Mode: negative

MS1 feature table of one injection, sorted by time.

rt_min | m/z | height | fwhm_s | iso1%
9.78 | 201.803 | 9.6e0 | 6 | -
9.78 | 101.936 | 9.2e0 | 2 | -
9.78 | 118.988 | 7.7e0 | 4 | -
9.79 | 160.841 | 5.2e1 | 30 | -
9.79 | 125.873 | 3.8e1 | 9 | -
9.79 | 162.980 | 6.1e0 | 2 | -
9.80 | 127.871 | 3.0e1 | 17 | -
9.81 | 168.837 | 2.8e1 | 5 | -
9.81 | 141.866 | 1.8e1 | 5 | -
9.81 | 187.847 | 6.7e0 | 3 | -
9.81 | 314.730 | 5.1e0 | 3 | -
9.82 | 181.842 | 5.1e0 | 4 | -
9.83 | 172.833 | 3.9e1 | 4 | -
9.83 | 100.933 | 1.8e1 | 4 | -
9.83 | 431.186 | 4.1e0 | 5 | -
9.84 | 168.834 | 2.9e1 | 5 | -
9.84 | 199.809 | 2.9e1 | 5 | -
9.84 | 129.865 | 8.6e0 | 7 | -
9.85 | 103.917 | 8.1e0 | 3 | -
9.85 | 339.198 | 6.4e0 | 5 | -
9.86 | 134.992 | 9.7e0 | 4 | -
9.86 | 123.903 | 8.1e0 | 3 | -
9.86 | 178.977 | 8.1e0 | 8 | -
9.87 | 531.270 | 6.1e0 | 4 | -
9.87 | 270.873 | 4.1e0 | 4 | -
9.89 | 117.929 | 2.7e1 | 8 | -
9.89 | 103.922 | 1.1e1 | 4 | -
9.89 | 118.988 | 8.1e0 | 3 | -
9.89 | 144.872 | 5.1e0 | 2 | -
9.90 | 216.841 | 5.1e0 | 5 | -
9.90 | 165.850 | 4.1e0 | 3 | -
9.93 | 118.898 | 5.1e0 | 3 | -
9.94 | 170.833 | 4.6e1 | 10 | -
9.94 | 162.987 | 7.1e0 | 3 | -
9.94 | 188.842 | 5.1e0 | 6 | -
9.96 | 195.809 | 4.9e1 | 11 | -
9.96 | 173.873 | 6.6e0 | 4 | -
9.97 | 141.868 | 1.4e1 | 4 | -
9.98 | 458.153 | 6.1e0 | 5 | -
9.99 | 186.842 | 5.0e0 | 6 | -
10.00 | 103.919 | 1.3e1 | 7 | -
10.00 | 129.869 | 8.6e0 | 4 | -
10.01 | 172.830 | 4.3e1 | 31 | -
10.01 | 135.897 | 9.1e0 | 4 | -
10.01 | 177.846 | 7.1e0 | 10 | -
10.01 | 157.868 | 6.1e0 | 4 | -
10.02 | 102.942 | 1.7e1 | 5 | -
10.02 | 146.938 | 8.1e0 | 3 | -
10.03 | 174.830 | 2.6e1 | 8 | -
10.03 | 207.833 | 8.1e0 | 7 | -
10.03 | 190.924 | 6.1e0 | 2 | -
10.03 | 338.779 | 5.1e0 | 3 | -
10.04 | 181.830 | 5.2e0 | 5 | -
10.05 | 100.931 | 1.3e1 | 8 | -
10.06 | 157.864 | 1.4e1 | 5 | -
10.06 | 112.983 | 9.1e0 | 5 | -
10.06 | 193.818 | 4.1e0 | 5 | -
10.08 | 145.924 | 5.1e0 | 3 | -
10.09 | 159.870 | 2.0e1 | 6 | -
10.11 | 118.930 | 7.5e0 | 3 | -
10.11 | 195.811 | 6.1e1 | 8 | -
10.11 | 117.927 | 2.0e1 | 14 | -
10.12 | 675.342 | 4.1e0 | 6 | -
10.13 | 168.837 | 3.4e1 | 15 | -
10.13 | 218.858 | 5.1e0 | 3 | -
10.14 | 134.895 | 1.6e1 | 6 | -
10.14 | 162.980 | 1.1e1 | 4 | -
10.14 | 103.920 | 1.0e1 | 3 | -
10.15 | 162.840 | 4.8e1 | 28 | -
10.15 | 151.872 | 1.1e1 | 4 | -
10.16 | 314.715 | 5.1e0 | 3 | -
10.16 | 127.867 | 2.8e1 | 9 | -
10.16 | 143.865 | 1.3e1 | 8 | -
10.16 | 177.848 | 9.1e0 | 6 | -
10.17 | 112.987 | 8.1e0 | 2 | -
10.18 | 164.832 | 2.0e1 | 4 | -
10.19 | 199.803 | 3.4e1 | 4 | -
10.19 | 100.927 | 1.4e1 | 3 | -
10.21 | 125.873 | 4.1e1 | 7 | -
10.21 | 102.947 | 2.1e1 | 5 | -
10.21 | 314.743 | 6.4e0 | 6 | -
10.21 | 122.893 | 6.1e0 | 4 | -
10.22 | 134.893 | 2.0e1 | 11 | -
10.23 | 168.833 | 3.1e1 | 8 | -
10.23 | 114.936 | 1.0e1 | 3 | -
10.24 | 162.838 | 4.8e1 | 15 | -
10.25 | 127.870 | 3.1e1 | 4 | -
10.25 | 141.864 | 1.3e1 | 4 | -
10.25 | 118.989 | 6.9e0 | 8 | -
10.26 | 199.807 | 3.1e1 | 6 | -
10.27 | 145.927 | 1.1e1 | 4 | -
10.27 | 164.832 | 1.6e1 | 5 | -
10.27 | 103.918 | 9.2e0 | 10 | -
10.27 | 187.978 | 5.1e0 | 5 | -
10.29 | 115.920 | 4.4e1 | 20 | -
10.29 | 161.861 | 1.6e1 | 8 | -
10.29 | 118.932 | 6.1e0 | 8 | -
10.30 | 134.887 | 2.8e1 | 6 | -
10.31 | 122.893 | 1.0e1 | 4 | -
10.31 | 145.921 | 7.1e0 | 4 | -
10.31 | 320.723 | 4.1e0 | 4 | -
10.32 | 170.833 | 4.8e1 | 18 | -
10.32 | 136.883 | 1.6e1 | 7 | -
10.32 | 485.281 | 1.2e1 | 4 | -
10.33 | 174.827 | 2.2e1 | 20 | -
10.33 | 138.870 | 9.5e0 | 7 | -
10.33 | 179.841 | 8.8e0 | 8 | -
10.33 | 183.016 | 1.9e1 | 2 | -
10.33 | 135.902 | 8.1e0 | 5 | -
10.33 | 138.013 | 5.1e0 | 4 | -
10.33 | 218.871 | 4.1e0 | 5 | -
10.35 | 162.982 | 1.3e1 | 4 | -
10.35 | 114.935 | 9.1e0 | 4 | -
10.36 | 297.737 | 8.1e0 | 4 | -
10.36 | 155.870 | 5.1e0 | 5 | -
10.36 | 178.868 | 4.1e0 | 4 | -
10.37 | 405.267 | 9.5e0 | 3 | -
10.38 | 134.871 | 8.7e0 | 6 | -
10.38 | 173.870 | 6.1e0 | 3 | -
10.39 | 170.835 | 5.4e1 | 7 | -
10.40 | 195.809 | 5.7e1 | 17 | -
10.41 | 153.872 | 8.5e0 | 4 | -
10.41 | 158.847 | 6.1e0 | 4 | -
10.41 | 295.728 | 4.1e0 | 3 | -
10.42 | 137.007 | 3.8e1 | 33 | -
10.42 | 161.869 | 1.3e1 | 6 | -
10.42 | 151.876 | 1.3e1 | 3 | -
10.43 | 141.868 | 1.8e1 | 7 | -
10.44 | 160.842 | 5.2e1 | 44 | -
10.44 | 143.863 | 1.1e1 | 17 | -
10.44 | 241.808 | 4.1e0 | 4 | -
10.45 | 164.834 | 1.5e1 | 7 | -
10.45 | 123.897 | 7.4e0 | 5 | -
10.45 | 321.224 | 4.1e0 | 5 | -
10.47 | 146.936 | 1.2e1 | 4 | -
10.47 | 322.744 | 4.1e0 | 2 | -
10.48 | 162.837 | 4.4e1 | 6 | -
10.48 | 159.861 | 1.0e1 | 7 | -
10.48 | 177.850 | 9.1e0 | 9 | -
10.48 | 162.981 | 8.1e0 | 5 | -
10.49 | 118.924 | 6.1e0 | 4 | -
10.49 | 164.844 | 1.3e1 | 4 | -
10.49 | 101.945 | 4.1e0 | 4 | -
10.50 | 178.863 | 9.1e0 | 3 | -
10.51 | 137.008 | 5.1e1 | 17 | -
10.51 | 172.830 | 4.3e1 | 23 | -
10.51 | 135.902 | 6.1e0 | 3 | -
10.52 | 134.891 | 1.8e1 | 5 | -
10.53 | 179.846 | 7.1e0 | 5 | -
10.54 | 151.884 | 8.1e0 | 4 | -
10.55 | 141.868 | 9.7e0 | 3 | -
10.57 | 183.013 | 1.1e1 | 3 | -
10.57 | 206.972 | 7.8e0 | 4 | -
10.57 | 181.845 | 6.1e0 | 7 | -
10.58 | 127.869 | 3.2e1 | 28 | -
10.58 | 134.985 | 1.1e1 | 7 | -
10.60 | 103.923 | 1.6e1 | 6 | -
10.60 | 146.937 | 1.1e1 | 2 | -
10.60 | 339.199 | 8.1e0 | 4 | -
10.60 | 170.834 | 5.5e1 | 8 | -
10.60 | 206.827 | 6.1e0 | 8 | -
10.61 | 136.877 | 1.6e1 | 3 | -
10.61 | 103.916 | 1.0e1 | 5 | -
10.63 | 157.862 | 6.1e0 | 3 | -
10.64 | 418.977 | 1.8e1 | 12 | -
10.64 | 118.989 | 7.9e0 | 3 | -
10.65 | 320.718 | 5.1e0 | 3 | -
10.66 | 172.832 | 4.6e1 | 7 | -
10.66 | 117.927 | 2.3e1 | 9 | -
10.67 | 100.927 | 1.6e1 | 4 | -
10.68 | 162.980 | 1.0e1 | 4 | -
10.68 | 207.844 | 7.1e0 | 6 | -
10.69 | 168.836 | 4.4e1 | 35 | -
10.69 | 100.931 | 2.0e1 | 29 | -
10.69 | 103.919 | 1.2e1 | 4 | -
10.69 | 112.978 | 6.1e0 | 4 | -
10.70 | 177.846 | 8.1e0 | 5 | -
10.70 | 146.941 | 7.3e0 | 10 | -
10.71 | 125.872 | 4.0e1 | 10 | -
10.72 | 122.891 | 5.1e0 | 9 | -
10.74 | 172.829 | 4.1e1 | 3 | -
10.74 | 118.991 | 9.1e0 | 5 | -
10.74 | 136.873 | 8.0e0 | 5 | -
10.74 | 135.905 | 4.1e0 | 5 | -
10.75 | 138.872 | 1.0e1 | 3 | -
10.75 | 129.868 | 7.7e0 | 7 | -
10.75 | 314.718 | 4.1e0 | 4 | -
10.76 | 188.839 | 8.1e0 | 4 | -
10.76 | 151.873 | 7.1e0 | 4 | -
10.76 | 137.877 | 7.1e0 | 5 | -
10.77 | 102.946 | 1.7e1 | 4 | -
10.77 | 141.867 | 1.6e1 | 3 | -
10.77 | 485.270 | 9.1e0 | 3 | -
10.77 | 190.828 | 4.1e0 | 4 | -
10.77 | 100.930 | 1.8e1 | 4 | -
10.77 | 316.727 | 9.1e0 | 6 | -
10.80 | 136.894 | 1.5e1 | 9 | -
10.81 | 219.844 | 5.1e0 | 5 | -
10.82 | 160.842 | 5.2e1 | 8 | -
10.82 | 174.827 | 2.5e1 | 10 | -
